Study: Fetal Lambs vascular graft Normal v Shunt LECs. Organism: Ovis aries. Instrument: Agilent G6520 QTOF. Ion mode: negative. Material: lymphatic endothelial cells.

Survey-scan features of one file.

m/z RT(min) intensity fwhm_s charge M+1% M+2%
192.883 22.15 1.8e3 61 - - -
242.965 22.19 2.8e3 9 1 27 -
436.860 22.22 1.7e3 23 - - -
476.843 22.24 1.8e3 15 - - -
258.918 22.25 3.3e3 8 - - -
174.954 22.25 2.4e3 40 - - -
706.993 22.40 1.9e3 342 - - -
338.896 22.45 1.7e3 14 - - -
254.901 22.49 2.1e3 103 - - -
414.860 22.52 2.4e3 35 - - -
352.854 22.52 2.2e3 41 - - -
436.858 22.59 1.8e3 51 - - -
440.862 22.60 1.9e3 44 - - -
192.993 22.67 2.0e3 56 - - -
235.019 22.70 2.2e3 15 - - -
156.947 22.72 2.0e3 110 - - -
398.861 22.74 2.4e3 129 - - -
956.974 22.99 1.7e3 499 - - -
192.885 23.09 1.8e3 26 - - -
274.881 23.10 1.9e3 72 - - -
414.862 23.15 2.7e3 33 - - -
436.854 23.17 1.7e3 5 - - -
412.827 23.22 2.9e3 109 - - -
254.901 23.22 2.2e3 54 - - -
398.864 23.24 1.9e3 5 - - -
186.974 23.30 1.7e3 78 - - -
398.860 23.32 2.3e3 14 - - -
398.863 23.49 2.4e3 9 - - -
192.883 23.50 2.0e3 26 - - -
258.920 23.54 4.2e3 147 - - -
535.807 23.54 1.7e3 71 - - -
254.903 23.59 2.2e3 63 - - -
440.863 23.62 2.2e3 57 - - -
194.881 23.65 2.3e3 40 - - -
436.857 23.69 1.9e3 75 - - -
440.866 23.72 2.3e3 38 - - -
335.901 23.77 2.7e3 137 - - -
438.855 23.79 2.0e3 215 - - -
192.993 23.85 1.6e3 22 - - -
223.022 23.90 1.6e3 39 - - -
